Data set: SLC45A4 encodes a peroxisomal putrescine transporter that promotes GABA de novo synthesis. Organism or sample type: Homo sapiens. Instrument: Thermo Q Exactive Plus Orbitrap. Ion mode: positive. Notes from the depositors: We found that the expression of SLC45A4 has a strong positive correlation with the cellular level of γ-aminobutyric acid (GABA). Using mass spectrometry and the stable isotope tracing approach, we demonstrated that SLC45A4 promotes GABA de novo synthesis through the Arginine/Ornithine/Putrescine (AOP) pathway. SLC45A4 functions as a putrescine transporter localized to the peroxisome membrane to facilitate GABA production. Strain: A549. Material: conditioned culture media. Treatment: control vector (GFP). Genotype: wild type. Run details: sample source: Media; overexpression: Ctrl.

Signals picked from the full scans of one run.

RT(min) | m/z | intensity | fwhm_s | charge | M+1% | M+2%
15.88 | 246.170 | 4.0e4 | 8 | - | - | -
15.89 | 147.076 | 1.7e5 | 70 | - | - | -
15.89 | 106.050 | 7.8e4 | 64 | - | - | -
15.89 | 336.202 | 4.7e4 | 39 | - | - | -
15.89 | 178.072 | 4.0e4 | 4 | - | - | -
15.90 | 175.108 | 7.5e4 | 134 | - | - | -
15.90 | 386.238 | 7.0e4 | 166 | - | - | -
15.90 | 302.196 | 4.2e4 | 4 | - | - | -
15.90 | 173.129 | 3.8e4 | 3 | - | - | -
15.90 | 322.186 | 1.6e5 | 144 | - | - | -
15.90 | 117.066 | 5.0e4 | 131 | - | - | -
15.91 | 163.112 | 1.1e5 | 236 | - | - | -
15.91 | 132.077 | 7.2e4 | 149 | - | - | -
15.91 | 159.076 | 6.3e4 | 70 | - | - | -
15.91 | 176.092 | 4.8e4 | 73 | - | - | -
15.91 | 182.139 | 4.4e4 | 14 | - | - | -
15.91 | 259.154 | 5.6e4 | 115 | - | - | -
15.91 | 262.165 | 5.5e4 | 144 | - | - | -
15.91 | 302.269 | 5.0e4 | 4 | - | - | -
15.91 | 240.108 | 4.2e4 | 9 | - | - | -
15.92 | 222.113 | 5.8e4 | 600 | - | - | -
15.92 | 141.091 | 4.7e4 | 14 | - | - | -
15.92 | 124.040 | 4.6e4 | 18 | - | - | -
15.92 | 212.128 | 4.4e4 | 10 | - | - | -
15.93 | 223.046 | 5.4e4 | 78 | - | - | -
15.93 | 224.186 | 4.8e4 | 23 | - | - | -
15.93 | 173.081 | 4.4e4 | 14 | - | - | -
15.93 | 151.087 | 4.0e4 | 7 | - | - | -
15.93 | 115.062 | 4.0e4 | 6 | - | - | -
15.94 | 130.050 | 1.0e5 | 103 | - | - | -
15.94 | 169.122 | 3.9e4 | 6 | - | - | -
15.95 | 162.112 | 3.9e4 | 4 | - | - | -
15.95 | 200.989 | 3.9e4 | 5 | - | - | -
15.95 | 185.117 | 6.0e4 | 152 | - | - | -
15.96 | 111.067 | 4.3e4 | 10 | - | - | -
15.97 | 451.288 | 5.5e4 | 22 | - | - | -
15.98 | 195.114 | 8.1e4 | 12 | - | - | -
15.98 | 429.275 | 4.9e4 | 5 | - | - | -
15.98 | 84.045 | 4.7e4 | 82 | - | - | -
15.98 | 121.101 | 3.8e4 | 6 | - | - | -
15.99 | 222.149 | 3.9e4 | 9 | - | - | -
16.00 | 220.925 | 1.8e5 | 133 | - | - | -
16.00 | 166.086 | 1.2e5 | 704 | - | - | -
16.00 | 169.126 | 1.1e5 | 441 | - | - | -
16.00 | 196.097 | 8.2e4 | 165 | - | - | -
16.01 | 345.231 | 8.7e4 | 353 | - | - | -
16.01 | 150.091 | 4.6e4 | 12 | - | - | -
16.01 | 473.301 | 4.5e4 | 3 | - | - | -
16.01 | 302.196 | 4.2e4 | 7 | - | - | -
16.01 | 228.159 | 3.9e4 | 2 | - | - | -
16.02 | 300.892 | 8.3e4 | 82 | - | - | -
16.03 | 266.123 | 5.0e4 | 88 | - | - | -
16.03 | 173.080 | 4.8e4 | 8 | - | - | -
16.03 | 206.102 | 4.4e4 | 35 | - | - | -
16.03 | 207.159 | 4.2e4 | 12 | - | - | -
16.03 | 222.170 | 4.2e4 | 5 | - | - | -
16.03 | 365.105 | 4.0e4 | 5 | - | - | -
16.03 | 131.045 | 1.3e5 | 98 | - | - | -
16.03 | 253.044 | 4.1e4 | 5 | - | - | -
16.03 | 230.989 | 3.9e4 | 2 | - | - | -
16.04 | 326.196 | 3.8e4 | 14 | - | - | -
16.04 | 414.270 | 4.2e4 | 17 | - | - | -
16.05 | 181.170 | 4.3e4 | 10 | - | - | -
16.06 | 156.102 | 7.6e4 | 182 | - | - | -
16.06 | 184.133 | 6.3e4 | 196 | - | - | -
16.06 | 280.175 | 5.3e4 | 29 | - | - | -
16.06 | 150.113 | 5.0e4 | 8 | - | - | -
16.06 | 272.258 | 4.6e4 | 6 | - | - | -
16.07 | 111.081 | 8.1e4 | 143 | - | - | -
16.07 | 365.136 | 4.2e4 | 5 | - | - | -
16.07 | 187.144 | 4.1e4 | 4 | - | - | -
16.07 | 247.004 | 4.0e4 | 5 | - | - | -
16.07 | 432.280 | 2.0e5 | 298 | - | - | -
16.07 | 217.118 | 5.4e4 | 144 | - | - | -
16.07 | 281.159 | 4.1e4 | 21 | - | - | -
16.08 | 211.096 | 6.9e4 | 29 | - | - | -
16.08 | 237.164 | 4.4e4 | 4 | - | - | -
16.08 | 437.291 | 9.9e4 | 130 | 2 | 45 | -
16.08 | 200.968 | 4.1e4 | 5 | - | - | -
16.08 | 206.129 | 4.0e4 | 3 | - | - | -
16.09 | 433.284 | 4.7e4 | 10 | - | - | -
16.09 | 131.082 | 4.6e4 | 15 | - | - | -
16.09 | 256.263 | 4.2e4 | 10 | - | - | -
16.09 | 115.062 | 4.2e4 | 6 | - | - | -
16.10 | 213.148 | 3.8e4 | 6 | - | - | -
16.10 | 89.048 | 3.9e4 | 6 | - | - | -
16.11 | 193.123 | 3.9e4 | 8 | - | - | -
16.12 | 606.370 | 5.5e4 | 7 | - | - | -
16.13 | 100.051 | 4.3e4 | 20 | - | - | -
16.13 | 194.139 | 4.1e4 | 4 | - | - | -
16.14 | 193.118 | 6.2e4 | 127 | - | - | -
16.14 | 201.123 | 4.5e4 | 34 | - | - | -
16.14 | 130.159 | 4.3e4 | 12 | - | - | -
16.14 | 446.260 | 4.1e4 | 10 | - | - | -
16.14 | 365.105 | 4.0e4 | 3 | - | - | -
16.14 | 112.076 | 5.9e4 | 263 | - | - | -
16.14 | 288.253 | 4.2e4 | 5 | - | - | -
16.16 | 85.040 | 8.3e4 | 142 | - | - | -
16.16 | 216.123 | 4.7e4 | 49 | - | - | -
16.16 | 170.137 | 4.5e4 | 11 | - | - | -
16.16 | 211.133 | 4.4e4 | 37 | - | - | -
16.16 | 429.275 | 4.2e4 | 2 | - | - | -
16.16 | 180.159 | 3.9e4 | 4 | - | - | -
16.16 | 169.086 | 7.3e4 | 147 | - | - | -
16.17 | 211.096 | 6.8e4 | 4 | - | - | -
16.17 | 181.122 | 4.0e4 | 9 | - | - | -
16.17 | 281.048 | 3.9e4 | 7 | - | - | -
16.17 | 237.164 | 3.9e4 | 7 | - | - | -
16.17 | 158.081 | 5.8e4 | 131 | - | - | -
16.17 | 194.147 | 4.2e4 | 40 | - | - | -
16.17 | 437.793 | 4.1e4 | 5 | - | - | -
16.18 | 150.113 | 4.7e4 | 13 | - | - | -
16.18 | 216.159 | 4.3e4 | 20 | - | - | -
16.19 | 139.075 | 4.7e4 | 74 | - | - | -
16.19 | 173.080 | 4.2e4 | 4 | - | - | -
16.19 | 180.087 | 7.4e4 | 81 | - | - | -
16.20 | 151.087 | 4.3e4 | 20 | - | - | -
16.20 | 171.113 | 4.1e4 | 6 | - | - | -
16.20 | 222.170 | 3.9e4 | 21 | - | - | -
16.21 | 182.139 | 4.9e4 | 55 | - | - | -
16.21 | 247.004 | 3.9e4 | 11 | - | - | -
16.21 | 125.096 | 3.9e4 | 14 | - | - | -
16.21 | 240.108 | 3.9e4 | 9 | - | - | -
16.22 | 246.170 | 4.1e4 | 5 | - | - | -
16.22 | 119.082 | 4.0e4 | 14 | - | - | -
16.22 | 153.102 | 4.0e4 | 2 | - | - | -
16.22 | 280.175 | 3.9e4 | 7 | - | - | -
16.22 | 210.113 | 6.6e4 | 155 | - | - | -
16.22 | 205.143 | 6.3e4 | 369 | - | - | -
16.22 | 433.284 | 4.2e4 | 6 | - | - | -
16.22 | 126.066 | 4.1e4 | 10 | - | - | -
16.22 | 169.122 | 4.0e4 | 15 | - | - | -
16.23 | 213.148 | 3.9e4 | 7 | - | - | -
16.25 | 100.087 | 4.0e4 | 9 | - | - | -
16.26 | 414.270 | 4.1e4 | 8 | - | - | -
16.26 | 272.258 | 4.1e4 | 21 | - | - | -
16.26 | 181.134 | 4.0e4 | 9 | - | - | -
16.26 | 178.986 | 5.8e4 | 106 | - | - | -
16.26 | 199.046 | 5.8e4 | 83 | - | - | -
16.26 | 281.159 | 4.0e4 | 5 | - | - | -
16.27 | 210.097 | 1.1e5 | 154 | - | - | -
16.27 | 195.114 | 7.8e4 | 8 | - | - | -
16.27 | 242.175 | 1.2e5 | 189 | - | - | -
16.27 | 184.118 | 7.7e4 | 148 | - | - | -
16.27 | 238.092 | 5.8e4 | 157 | - | - | -
16.27 | 247.034 | 4.2e4 | 10 | - | - | -
16.27 | 111.067 | 3.8e4 | 7 | - | - | -
16.29 | 227.128 | 7.7e4 | 144 | - | - | -
16.29 | 126.055 | 4.2e4 | 31 | - | - | -
16.29 | 168.066 | 3.8e4 | 7 | - | - | -
16.29 | 437.792 | 4.7e4 | 5 | - | - | -
16.30 | 126.066 | 3.8e4 | 1 | - | - | -
16.33 | 172.097 | 8.6e4 | 314 | - | - | -
16.33 | 237.164 | 4.6e4 | 14 | - | - | -
16.33 | 134.056 | 3.9e4 | 2 | - | - | -
16.33 | 183.102 | 1.4e5 | 169 | - | - | -
16.33 | 451.288 | 4.8e4 | 8 | - | - | -
16.34 | 181.170 | 4.5e4 | 16 | - | - | -
16.34 | 203.053 | 4.1e4 | 15 | - | - | -
16.34 | 207.159 | 3.9e4 | 11 | - | - | -
16.35 | 240.108 | 3.9e4 | 19 | - | - | -
16.35 | 112.112 | 3.9e4 | 2 | - | - | -
16.35 | 326.196 | 3.9e4 | 4 | - | - | -
16.35 | 141.091 | 4.9e4 | 55 | - | - | -
16.35 | 171.113 | 4.2e4 | 3 | - | - | -
16.35 | 214.180 | 3.9e4 | 15 | - | - | -
16.36 | 135.102 | 5.6e4 | 166 | - | - | -
16.36 | 259.115 | 5.0e4 | 3 | - | - | -
16.36 | 209.129 | 8.7e4 | 293 | - | - | -
16.36 | 195.114 | 7.4e4 | 5 | - | - | -
16.36 | 207.086 | 5.0e4 | 149 | - | - | -
16.36 | 200.988 | 4.4e4 | 15 | - | - | -
16.36 | 153.102 | 4.2e4 | 4 | - | - | -
16.36 | 253.044 | 3.8e4 | 5 | - | - | -
16.37 | 280.162 | 1.6e5 | 181 | - | - | -
16.37 | 228.144 | 9.5e4 | 181 | - | - | -
16.37 | 327.201 | 4.1e4 | 4 | - | - | -
16.38 | 201.123 | 4.3e4 | 9 | - | - | -
16.38 | 186.149 | 4.2e4 | 6 | - | - | -
16.38 | 119.082 | 4.2e4 | 10 | - | - | -
16.38 | 281.159 | 3.9e4 | 4 | - | - | -
16.39 | 150.113 | 3.9e4 | 3 | - | - | -
16.41 | 226.165 | 4.6e4 | 75 | - | - | -
16.41 | 194.139 | 4.5e4 | 11 | - | - | -
16.41 | 473.301 | 4.3e4 | 4 | - | - | -
16.41 | 203.053 | 4.1e4 | 17 | - | - | -
16.41 | 201.073 | 3.9e4 | 9 | - | - | -
16.42 | 216.159 | 4.1e4 | 13 | - | - | -
16.42 | 244.227 | 5.2e4 | 79 | - | - | -
16.44 | 153.102 | 3.8e4 | 2 | - | - | -
16.44 | 124.040 | 4.3e4 | 15 | - | - | -
16.45 | 177.112 | 8.1e4 | 364 | - | - | -
16.45 | 204.123 | 5.9e4 | 155 | - | - | -
16.45 | 143.118 | 4.2e4 | 7 | - | - | -
16.45 | 227.089 | 4.1e4 | 6 | - | - | -
16.45 | 185.081 | 4.0e4 | 5 | - | - | -
16.45 | 193.123 | 4.0e4 | 5 | - | - | -
16.45 | 213.148 | 4.0e4 | 19 | - | - | -
16.46 | 365.136 | 4.1e4 | 6 | - | - | -
16.46 | 227.212 | 5.3e4 | 84 | - | - | -
